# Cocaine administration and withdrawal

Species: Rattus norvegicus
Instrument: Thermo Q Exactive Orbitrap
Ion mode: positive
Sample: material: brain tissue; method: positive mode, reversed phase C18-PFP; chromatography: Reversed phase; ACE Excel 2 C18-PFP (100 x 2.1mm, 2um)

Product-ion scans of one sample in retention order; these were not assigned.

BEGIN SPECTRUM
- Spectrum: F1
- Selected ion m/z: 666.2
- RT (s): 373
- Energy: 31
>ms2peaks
m/z 307.2 intensity 217
m/z 369.4 intensity 263
m/z 372.9 intensity 238
m/z 395.6 intensity 269
m/z 524.7 intensity 219
m/z 552.6 intensity 305
m/z 553.5 intensity 255
m/z 604.8 intensity 318
m/z 606.2 intensity 350
m/z 609.5 intensity 550
m/z 621.7 intensity 644
m/z 625.8 intensity 243
m/z 632.8 intensity 257
m/z 633.6 intensity 1000
m/z 634.6 intensity 382
m/z 635.5 intensity 390
m/z 636.7 intensity 212
m/z 638.6 intensity 198
m/z 643.1 intensity 224
m/z 644.8 intensity 290
m/z 647.4 intensity 639
m/z 648.3 intensity 443
END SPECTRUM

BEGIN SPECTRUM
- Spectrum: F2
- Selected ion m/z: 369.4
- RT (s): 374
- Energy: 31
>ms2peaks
m/z 135.1 intensity 594
m/z 147.2 intensity 611
m/z 149.2 intensity 350
m/z 161.1 intensity 848
m/z 163.2 intensity 231
m/z 175.2 intensity 420
m/z 189.2 intensity 571
m/z 201.2 intensity 196
m/z 203.3 intensity 492
m/z 215.2 intensity 477
m/z 217.3 intensity 268
m/z 219.3 intensity 191
m/z 229.3 intensity 391
m/z 233.2 intensity 651
m/z 243.2 intensity 1000
m/z 245.3 intensity 189
m/z 247.3 intensity 262
m/z 257.3 intensity 597
m/z 259.4 intensity 433
m/z 273.2 intensity 381
m/z 287.3 intensity 531
m/z 313.3 intensity 191
END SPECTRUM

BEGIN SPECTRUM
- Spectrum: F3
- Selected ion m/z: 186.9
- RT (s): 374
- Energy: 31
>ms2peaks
m/z 111.2 intensity 148
m/z 113.0 intensity 80
m/z 126.1 intensity 86
m/z 127.1 intensity 154
m/z 129.1 intensity 91
m/z 140.2 intensity 79
m/z 141.1 intensity 153
m/z 142.0 intensity 79
m/z 143.0 intensity 508
m/z 144.1 intensity 82
m/z 145.0 intensity 91
m/z 151.2 intensity 66
m/z 154.2 intensity 181
m/z 155.1 intensity 930
m/z 157.0 intensity 70
m/z 158.1 intensity 85
m/z 159.0 intensity 123
m/z 168.1 intensity 233
m/z 169.0 intensity 1000
m/z 170.0 intensity 214
m/z 173.1 intensity 70
m/z 187.1 intensity 80
END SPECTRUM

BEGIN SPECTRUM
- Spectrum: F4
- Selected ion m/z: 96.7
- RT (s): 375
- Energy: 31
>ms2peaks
m/z 55.2 intensity 1000
m/z 69.2 intensity 897
m/z 79.3 intensity 338
END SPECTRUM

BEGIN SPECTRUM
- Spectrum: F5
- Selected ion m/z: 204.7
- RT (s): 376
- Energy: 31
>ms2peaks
m/z 126.1 intensity 30
m/z 149.1 intensity 47
m/z 154.1 intensity 27
m/z 158.1 intensity 73
m/z 159.0 intensity 100
m/z 160.1 intensity 133
m/z 161.0 intensity 1000
m/z 163.1 intensity 43
m/z 169.1 intensity 43
m/z 170.1 intensity 78
m/z 172.0 intensity 163
m/z 173.1 intensity 174
m/z 174.1 intensity 49
m/z 175.1 intensity 78
m/z 176.0 intensity 55
m/z 177.0 intensity 100
m/z 179.0 intensity 224
m/z 186.2 intensity 311
m/z 187.1 intensity 502
m/z 187.9 intensity 28
m/z 188.9 intensity 50
m/z 189.9 intensity 33
END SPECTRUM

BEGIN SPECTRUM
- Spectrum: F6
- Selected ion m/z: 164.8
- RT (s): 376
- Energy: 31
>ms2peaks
m/z 118.1 intensity 19
m/z 132.0 intensity 106
m/z 133.1 intensity 1000
m/z 134.0 intensity 47
m/z 150.9 intensity 11
END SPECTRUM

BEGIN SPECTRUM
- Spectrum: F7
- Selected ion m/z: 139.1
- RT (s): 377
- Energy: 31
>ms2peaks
m/z 107.0 intensity 663
m/z 121.1 intensity 1000
m/z 125.1 intensity 117
m/z 139.0 intensity 125
END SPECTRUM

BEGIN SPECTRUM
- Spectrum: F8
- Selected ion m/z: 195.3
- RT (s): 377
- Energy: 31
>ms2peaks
m/z 132.9 intensity 183
m/z 134.1 intensity 282
m/z 135.1 intensity 286
m/z 136.2 intensity 155
m/z 137.2 intensity 228
m/z 148.2 intensity 163
m/z 149.2 intensity 299
m/z 150.2 intensity 339
m/z 151.0 intensity 1000
m/z 152.1 intensity 380
m/z 154.1 intensity 397
m/z 163.0 intensity 637
m/z 164.0 intensity 919
m/z 165.0 intensity 653
m/z 166.0 intensity 605
m/z 167.1 intensity 306
m/z 168.1 intensity 276
m/z 176.1 intensity 217
m/z 177.1 intensity 674
m/z 178.1 intensity 729
m/z 179.1 intensity 161
m/z 180.9 intensity 191
END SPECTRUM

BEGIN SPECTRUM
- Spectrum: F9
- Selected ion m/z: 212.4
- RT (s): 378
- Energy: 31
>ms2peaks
m/z 141.2 intensity 49
m/z 146.1 intensity 82
m/z 147.0 intensity 56
m/z 150.0 intensity 104
m/z 152.1 intensity 71
m/z 166.0 intensity 419
m/z 167.1 intensity 134
m/z 168.1 intensity 128
m/z 169.1 intensity 221
m/z 170.1 intensity 79
m/z 177.1 intensity 84
m/z 180.0 intensity 417
m/z 181.0 intensity 372
m/z 182.1 intensity 194
m/z 183.1 intensity 137
m/z 184.0 intensity 171
m/z 185.0 intensity 185
m/z 194.2 intensity 532
m/z 195.0 intensity 1000
m/z 196.1 intensity 55
m/z 198.0 intensity 69
m/z 199.0 intensity 117
END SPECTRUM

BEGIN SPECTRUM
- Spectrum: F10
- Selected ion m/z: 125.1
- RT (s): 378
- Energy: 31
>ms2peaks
m/z 93.0 intensity 117
m/z 107.0 intensity 1000
m/z 125.0 intensity 94
END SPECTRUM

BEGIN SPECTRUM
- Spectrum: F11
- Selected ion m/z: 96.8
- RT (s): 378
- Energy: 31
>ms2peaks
m/z 55.2 intensity 128
m/z 67.3 intensity 61
m/z 69.1 intensity 743
m/z 79.2 intensity 1000
m/z 80.0 intensity 34
m/z 97.1 intensity 61
END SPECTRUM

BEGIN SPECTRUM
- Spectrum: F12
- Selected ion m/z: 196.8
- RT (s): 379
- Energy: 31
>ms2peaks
m/z 164.0 intensity 1000
m/z 181.8 intensity 12
END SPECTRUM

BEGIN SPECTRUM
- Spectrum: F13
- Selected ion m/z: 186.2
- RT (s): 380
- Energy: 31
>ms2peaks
m/z 110.1 intensity 927
m/z 111.2 intensity 130
m/z 123.2 intensity 132
m/z 126.1 intensity 233
m/z 139.1 intensity 215
m/z 140.2 intensity 216
m/z 141.0 intensity 167
m/z 142.0 intensity 129
m/z 143.0 intensity 219
m/z 151.1 intensity 98
m/z 153.1 intensity 170
m/z 154.0 intensity 982
m/z 155.0 intensity 162
m/z 156.1 intensity 90
m/z 157.0 intensity 224
m/z 158.1 intensity 165
m/z 159.1 intensity 103
m/z 167.1 intensity 913
m/z 168.2 intensity 595
m/z 169.0 intensity 1000
m/z 170.0 intensity 205
m/z 171.9 intensity 86
END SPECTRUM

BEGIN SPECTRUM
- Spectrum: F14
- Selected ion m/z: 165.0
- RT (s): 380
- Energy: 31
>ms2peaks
m/z 118.0 intensity 135
m/z 119.0 intensity 14
m/z 123.2 intensity 12
m/z 132.0 intensity 587
m/z 133.0 intensity 1000
m/z 133.9 intensity 338
m/z 134.9 intensity 24
m/z 149.9 intensity 37
m/z 150.9 intensity 18
END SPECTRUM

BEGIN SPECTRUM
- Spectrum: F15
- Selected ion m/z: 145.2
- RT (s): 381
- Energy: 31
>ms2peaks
m/z 84.3 intensity 12
m/z 85.1 intensity 190
m/z 86.2 intensity 14
m/z 98.2 intensity 20
m/z 99.1 intensity 224
m/z 102.0 intensity 10
m/z 103.2 intensity 12
m/z 127.0 intensity 1000
END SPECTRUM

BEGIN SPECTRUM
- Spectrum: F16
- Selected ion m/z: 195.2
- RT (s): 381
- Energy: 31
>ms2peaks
m/z 89.1 intensity 162
m/z 133.2 intensity 172
m/z 134.1 intensity 179
m/z 135.1 intensity 384
m/z 137.2 intensity 207
m/z 148.1 intensity 258
m/z 149.2 intensity 208
m/z 150.2 intensity 317
m/z 151.0 intensity 431
m/z 152.0 intensity 531
m/z 153.0 intensity 168
m/z 154.1 intensity 387
m/z 161.9 intensity 326
m/z 163.0 intensity 365
m/z 164.0 intensity 1000
m/z 165.0 intensity 343
m/z 166.0 intensity 502
m/z 167.1 intensity 432
m/z 168.1 intensity 240
m/z 176.1 intensity 347
m/z 177.1 intensity 794
m/z 178.0 intensity 599
END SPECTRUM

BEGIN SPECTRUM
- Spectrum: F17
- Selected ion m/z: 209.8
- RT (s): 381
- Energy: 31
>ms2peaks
m/z 139.0 intensity 228
m/z 140.1 intensity 26
m/z 149.2 intensity 34
m/z 153.1 intensity 27
m/z 163.1 intensity 146
m/z 164.0 intensity 91
m/z 165.1 intensity 34
m/z 166.1 intensity 57
m/z 167.1 intensity 228
m/z 168.1 intensity 39
m/z 173.1 intensity 29
m/z 177.1 intensity 205
m/z 178.0 intensity 1000
m/z 179.1 intensity 75
m/z 180.0 intensity 123
m/z 181.0 intensity 59
m/z 182.0 intensity 116
m/z 191.1 intensity 136
m/z 192.1 intensity 169
m/z 193.1 intensity 44
m/z 194.3 intensity 29
m/z 195.1 intensity 49
END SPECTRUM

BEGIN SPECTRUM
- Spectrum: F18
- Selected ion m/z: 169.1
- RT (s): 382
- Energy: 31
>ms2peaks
m/z 95.2 intensity 14
m/z 107.1 intensity 86
m/z 109.2 intensity 40
m/z 111.1 intensity 12
m/z 122.2 intensity 17
m/z 123.2 intensity 132
m/z 124.1 intensity 14
m/z 125.1 intensity 27
m/z 126.2 intensity 22
m/z 127.2 intensity 15
m/z 132.0 intensity 32
m/z 133.2 intensity 26
m/z 134.8 intensity 12
m/z 136.1 intensity 49
m/z 137.0 intensity 513
m/z 139.3 intensity 12
m/z 140.1 intensity 35
m/z 141.1 intensity 243
m/z 150.1 intensity 191
m/z 151.0 intensity 1000
m/z 152.2 intensity 55
m/z 154.9 intensity 14
END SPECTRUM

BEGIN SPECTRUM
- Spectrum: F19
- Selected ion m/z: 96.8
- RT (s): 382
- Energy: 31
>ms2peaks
m/z 55.2 intensity 215
m/z 67.2 intensity 31
m/z 69.1 intensity 815
m/z 79.1 intensity 1000
m/z 96.6 intensity 160
END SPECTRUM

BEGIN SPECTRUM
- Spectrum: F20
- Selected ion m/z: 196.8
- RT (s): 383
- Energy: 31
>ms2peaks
m/z 164.0 intensity 1000
m/z 181.7 intensity 11
END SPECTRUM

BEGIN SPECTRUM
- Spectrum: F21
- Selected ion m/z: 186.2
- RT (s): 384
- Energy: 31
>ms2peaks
m/z 110.1 intensity 867
m/z 111.1 intensity 94
m/z 123.2 intensity 106
m/z 125.1 intensity 72
m/z 126.1 intensity 167
m/z 139.1 intensity 171
m/z 140.1 intensity 177
m/z 141.0 intensity 123
m/z 142.1 intensity 77
m/z 143.0 intensity 172
m/z 149.1 intensity 89
m/z 150.5 intensity 69
m/z 153.3 intensity 130
m/z 153.9 intensity 1000
m/z 155.0 intensity 117
m/z 157.1 intensity 233
m/z 158.1 intensity 86
m/z 167.0 intensity 902
m/z 168.1 intensity 356
m/z 169.0 intensity 701
m/z 170.0 intensity 268
m/z 171.7 intensity 72
END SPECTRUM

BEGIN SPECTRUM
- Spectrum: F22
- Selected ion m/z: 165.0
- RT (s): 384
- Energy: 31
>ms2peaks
m/z 118.0 intensity 141
m/z 119.0 intensity 16
m/z 123.1 intensity 11
m/z 132.0 intensity 613
m/z 133.0 intensity 1000
m/z 134.0 intensity 355
m/z 135.0 intensity 23
m/z 149.8 intensity 32
m/z 150.9 intensity 21
END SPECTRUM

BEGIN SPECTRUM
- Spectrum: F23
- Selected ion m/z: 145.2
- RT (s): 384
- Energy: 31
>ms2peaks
m/z 84.2 intensity 12
m/z 85.1 intensity 154
m/z 86.2 intensity 12
m/z 98.1 intensity 27
m/z 99.1 intensity 281
m/z 101.0 intensity 23
m/z 102.0 intensity 16
m/z 116.1 intensity 11
m/z 127.0 intensity 1000
END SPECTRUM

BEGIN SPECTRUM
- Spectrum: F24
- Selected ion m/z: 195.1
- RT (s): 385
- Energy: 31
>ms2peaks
m/z 89.1 intensity 78
m/z 133.2 intensity 57
m/z 134.2 intensity 116
m/z 135.2 intensity 83
m/z 148.2 intensity 113
m/z 149.1 intensity 110
m/z 150.1 intensity 111
m/z 151.1 intensity 200
m/z 152.1 intensity 193
m/z 153.0 intensity 84
m/z 154.1 intensity 107
m/z 161.9 intensity 1000
m/z 162.9 intensity 368
m/z 164.0 intensity 161
m/z 165.0 intensity 152
m/z 166.0 intensity 261
m/z 167.1 intensity 235
m/z 168.2 intensity 115
m/z 176.1 intensity 198
m/z 177.1 intensity 293
m/z 178.1 intensity 215
m/z 179.9 intensity 62
END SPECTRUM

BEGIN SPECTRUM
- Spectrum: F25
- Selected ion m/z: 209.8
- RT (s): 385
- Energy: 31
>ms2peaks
m/z 135.2 intensity 10
m/z 139.1 intensity 90
m/z 149.1 intensity 14
m/z 153.1 intensity 15
m/z 163.0 intensity 118
m/z 164.0 intensity 81
m/z 165.0 intensity 14
m/z 166.1 intensity 20
m/z 167.2 intensity 82
m/z 168.1 intensity 15
m/z 176.1 intensity 11
m/z 177.2 intensity 105
m/z 178.0 intensity 1000
m/z 179.2 intensity 29
m/z 180.0 intensity 41
m/z 181.1 intensity 20
m/z 181.9 intensity 48
m/z 191.2 intensity 57
m/z 192.1 intensity 54
m/z 193.0 intensity 11
m/z 194.9 intensity 11
m/z 195.7 intensity 18
END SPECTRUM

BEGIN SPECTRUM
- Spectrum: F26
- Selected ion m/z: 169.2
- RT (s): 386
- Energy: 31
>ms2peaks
m/z 95.1 intensity 15
m/z 107.2 intensity 87
m/z 109.2 intensity 36
m/z 111.2 intensity 13
m/z 122.3 intensity 17
m/z 123.1 intensity 156
m/z 124.1 intensity 15
m/z 125.1 intensity 19
m/z 126.1 intensity 15
m/z 127.1 intensity 17
m/z 132.1 intensity 10
m/z 133.1 intensity 17
m/z 137.0 intensity 376
m/z 140.2 intensity 34
m/z 141.1 intensity 242
m/z 150.4 intensity 207
m/z 151.1 intensity 1000
m/z 152.1 intensity 43
m/z 155.0 intensity 12
END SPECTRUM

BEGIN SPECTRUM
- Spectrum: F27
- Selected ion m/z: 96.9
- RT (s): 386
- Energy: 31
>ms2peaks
m/z 55.2 intensity 283
m/z 67.9 intensity 24
m/z 69.1 intensity 524
m/z 70.1 intensity 13
m/z 77.7 intensity 46
m/z 79.1 intensity 1000
m/z 88.0 intensity 34
m/z 97.1 intensity 80
END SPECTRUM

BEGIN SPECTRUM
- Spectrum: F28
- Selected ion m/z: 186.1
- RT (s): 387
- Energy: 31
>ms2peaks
m/z 77.1 intensity 57
m/z 104.1 intensity 63
m/z 110.1 intensity 704
m/z 111.2 intensity 82
m/z 120.1 intensity 54
m/z 123.1 intensity 188
m/z 126.2 intensity 144
m/z 139.1 intensity 187
m/z 140.1 intensity 152
m/z 141.1 intensity 126
m/z 143.1 intensity 201
m/z 149.1 intensity 92
m/z 151.2 intensity 82
m/z 153.3 intensity 92
m/z 154.0 intensity 344
m/z 155.0 intensity 117
m/z 157.1 intensity 185
m/z 158.1 intensity 126
m/z 167.1 intensity 1000
m/z 168.3 intensity 574
m/z 169.1 intensity 786
m/z 170.0 intensity 483
END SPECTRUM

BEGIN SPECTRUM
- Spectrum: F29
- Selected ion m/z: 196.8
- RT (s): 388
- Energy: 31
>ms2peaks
m/z 163.9 intensity 1000
m/z 181.8 intensity 11
END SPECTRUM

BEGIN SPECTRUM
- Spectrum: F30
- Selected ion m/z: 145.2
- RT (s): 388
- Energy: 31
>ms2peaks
m/z 84.3 intensity 14
m/z 85.1 intensity 130
m/z 86.1 intensity 10
m/z 98.2 intensity 25
m/z 99.1 intensity 298
m/z 101.1 intensity 22
m/z 102.0 intensity 20
m/z 103.1 intensity 10
m/z 117.1 intensity 11
m/z 127.0 intensity 1000
m/z 128.1 intensity 10
END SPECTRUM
